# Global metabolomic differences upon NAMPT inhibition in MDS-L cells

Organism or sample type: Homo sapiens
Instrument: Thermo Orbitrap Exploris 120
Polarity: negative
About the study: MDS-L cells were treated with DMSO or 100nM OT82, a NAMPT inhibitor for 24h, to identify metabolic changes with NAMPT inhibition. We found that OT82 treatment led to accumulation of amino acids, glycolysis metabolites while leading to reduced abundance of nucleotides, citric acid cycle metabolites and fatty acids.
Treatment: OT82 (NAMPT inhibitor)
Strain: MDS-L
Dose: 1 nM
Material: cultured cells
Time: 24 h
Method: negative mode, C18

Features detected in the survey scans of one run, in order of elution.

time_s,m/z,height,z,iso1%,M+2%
235,92.025,4.3e4,-,-,-
235,174.947,1.7e5,-,-,-
235,336.887,8.5e4,-,-,-
235,136.962,3.9e4,-,-,-
235,340.872,2.9e4,-,-,-
235,118.927,2.0e5,-,-,-
235,260.892,3.2e4,-,-,-
235,177.903,3.0e4,-,-,-
236,456.846,4.5e4,-,-,-
236,342.895,3.7e4,-,-,-
236,78.959,3.3e5,-,-,-
236,274.872,6.3e4,-,-,-
236,316.854,9.6e4,-,-,-
236,197.895,7.2e4,-,-,-
236,338.836,5.0e4,-,-,-
236,350.860,3.9e4,-,-,-
236,118.952,3.7e4,-,-,-
236,218.858,2.8e4,-,-,-
237,96.960,2.2e5,-,-,-
237,194.946,8.3e4,-,-,-
237,154.928,6.4e4,-,-,-
237,198.918,7.1e4,-,-,-
237,76.970,3.4e4,-,-,-
238,416.779,2.8e4,-,-,-
238,296.820,1.1e5,-,-,-
238,314.905,7.0e4,-,-,-
238,161.100,6.7e4,-,-,-
239,316.779,4.3e4,-,-,-
239,356.846,4.2e4,-,-,-
239,82.954,3.9e4,-,-,-
239,436.812,3.8e4,-,-,-
239,238.901,2.7e4,-,-,-
239,218.852,7.8e4,-,-,-
239,96.960,2.1e5,-,-,-
239,297.820,2.7e4,-,-,-
240,191.020,4.2e4,-,-,-
240,217.854,2.9e5,-,-,-
240,176.936,8.4e4,-,-,-
240,438.761,3.1e4,-,-,-
241,315.894,3.0e4,-,-,-
241,214.859,1.3e5,-,-,-
241,317.890,2.6e4,-,-,-
241,78.959,2.4e5,-,-,-
241,292.837,8.7e4,1,21,-
241,316.844,3.3e4,-,-,-
242,372.808,3.3e4,-,-,-
242,121.030,8.8e4,1,14,-
242,113.024,6.2e4,-,-,-
242,96.960,2.0e5,-,-,-
242,174.887,3.1e4,-,-,-
243,236.887,1.1e5,-,-,-
244,318.802,6.1e4,-,-,-
244,118.927,1.7e5,-,-,-
245,505.989,2.6e4,-,-,-
245,96.960,1.8e5,-,-,-
245,272.820,4.3e4,-,-,-
246,94.030,3.1e4,-,-,-
246,257.846,3.6e4,-,-,-
246,256.846,1.3e5,-,-,-
247,93.021,1.1e5,-,-,-
248,89.024,1.3e5,-,-,-
249,94.030,2.9e4,-,-,-
249,125.024,2.6e4,-,-,-
251,96.960,1.5e5,-,-,-
251,68.014,8.5e4,-,-,-
252,109.041,8.4e4,-,-,-
252,78.959,1.7e5,-,-,-
254,364.961,3.6e4,-,-,-
254,143.035,2.7e4,-,-,-
254,386.943,2.7e4,-,-,-
255,142.020,1.1e5,-,-,-
255,84.991,9.4e4,-,-,-
255,310.935,5.3e4,-,-,-
255,392.938,3.9e4,-,-,-
255,124.002,3.1e4,-,-,-
255,376.907,3.0e4,-,-,-
255,93.021,1.0e5,-,-,-
255,223.020,4.2e4,-,-,-
255,228.932,3.3e4,-,-,-
255,458.910,3.0e4,-,-,-
256,106.041,1.9e5,1,8,-
256,109.041,1.2e5,-,-,-
256,115.051,9.3e4,-,-,-
256,434.949,3.2e4,-,-,-
256,122.036,2.9e4,-,-,-
256,78.959,1.3e5,-,-,-
256,136.892,1.2e5,-,-,-
256,84.991,9.0e4,-,-,-
258,127.040,3.2e4,-,-,-
258,94.030,3.9e4,-,-,-
259,78.959,1.3e5,-,-,-
260,97.041,9.3e4,-,-,-
260,115.051,1.0e5,-,-,-
261,89.024,1.3e5,-,-,-
262,121.030,7.0e4,-,-,-
262,78.959,1.1e5,-,-,-
262,109.041,9.8e4,-,-,-
263,96.960,1.2e5,-,-,-
263,78.959,1.1e5,-,-,-
263,93.021,1.2e5,-,-,-
